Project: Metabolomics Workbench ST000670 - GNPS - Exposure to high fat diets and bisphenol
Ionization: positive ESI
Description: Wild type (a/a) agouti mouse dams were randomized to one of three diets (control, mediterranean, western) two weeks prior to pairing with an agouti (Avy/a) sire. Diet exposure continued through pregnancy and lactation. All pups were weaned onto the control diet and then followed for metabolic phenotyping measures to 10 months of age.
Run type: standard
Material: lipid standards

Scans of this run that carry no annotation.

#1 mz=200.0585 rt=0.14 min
{"Mz": [195.0418,195.0057,177.0331,176.9956,176.0114,158.0021,152.9971,139.9935,134.9872,116.9783,98.9694,71.9485,56.9640,54.9840], "RelativeIntensity": [11,13,13,7,6,21,6,14,21,43,100,11,7,5]}

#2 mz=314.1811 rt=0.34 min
{"Mz": [297.1360,279.2129,279.1268,269.1432,251.1333,191.0792,177.1001,175.0849,163.0876,147.0557,133.0772,131.0621,103.0325,89.0552], "RelativeIntensity": [100,3,10,6,8,4,8,7,3,3,9,6,10,7]}

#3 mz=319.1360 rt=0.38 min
{"Mz": [319.1352,305.1558,287.1292,259.1140], "RelativeIntensity": [67,100,3,2]}

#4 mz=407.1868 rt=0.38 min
{"Mz": [407.1877,349.1817,331.1566,319.1416,305.1613,161.0189], "RelativeIntensity": [32,100,6,3,3,2]}

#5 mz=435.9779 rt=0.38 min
{"Mz": [435.9745,407.2239,407.1891,407.1671,393.2071,375.9677,375.1786,354.0255,349.1808,271.9719,268.9984,187.0088,186.9930,104.9911], "RelativeIntensity": [51,100,88,25,15,37,17,12,42,50,43,10,33,11]}

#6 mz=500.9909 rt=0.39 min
{"Mz": [500.9891,436.2122,433.0136,418.9951,407.2191,407.1953,407.1649,350.9974,349.1847,271.9723,268.9976,254.9812,186.9952,173.0784], "RelativeIntensity": [26,60,18,18,36,48,18,16,31,36,100,33,66,13]}

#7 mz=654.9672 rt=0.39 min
{"Mz": [654.9693,643.0221,600.4706,599.9777,590.9889,539.9592,515.0160,508.9892,433.0036,344.9832,271.9732,268.9973,262.9815,186.9917], "RelativeIntensity": [88,17,32,36,69,27,20,100,37,97,19,86,45,21]}

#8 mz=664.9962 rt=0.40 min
{"Mz": [664.9948,655.3925,655.1144,600.4697,599.9814,591.0160,590.9887,508.9967,500.9854,445.0076,433.0022,344.9898,268.9964,186.9964], "RelativeIntensity": [35,34,27,20,39,20,20,98,24,11,70,45,100,24]}

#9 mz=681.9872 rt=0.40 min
{"Mz": [665.4173,665.3738,665.3055,665.1611,664.9957,655.3797,621.9848,599.9777,500.9862,432.9989,419.0009,344.9847,292.9683,268.9992], "RelativeIntensity": [100,10,30,30,49,43,24,14,26,16,12,11,10,31]}

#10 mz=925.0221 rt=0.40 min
{"Mz": [925.0174,862.9517,709.4866,709.4503,709.3531,709.0214,648.9527,597.0083,545.0143,515.0149,463.0163,435.9820,433.0067,299.0146], "RelativeIntensity": [100,32,22,44,29,55,28,40,37,71,71,29,54,28]}

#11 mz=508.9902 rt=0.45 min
{"Mz": [449.1108,404.8770,400.9568,399.0395,397.0453,385.1954,351.1894,351.1627,344.9833,320.9185,268.9993,262.9810,187.0998,128.9552], "RelativeIntensity": [12,17,14,17,26,11,52,13,100,12,38,31,18,11]}

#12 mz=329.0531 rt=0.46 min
{"Mz": [329.0526,311.2185,269.1945,269.1360,266.9460,262.9808,247.0164,229.1092,162.9283,102.1264,88.1226], "RelativeIntensity": [100,1,4,4,2,1,2,2,2,4,1]}
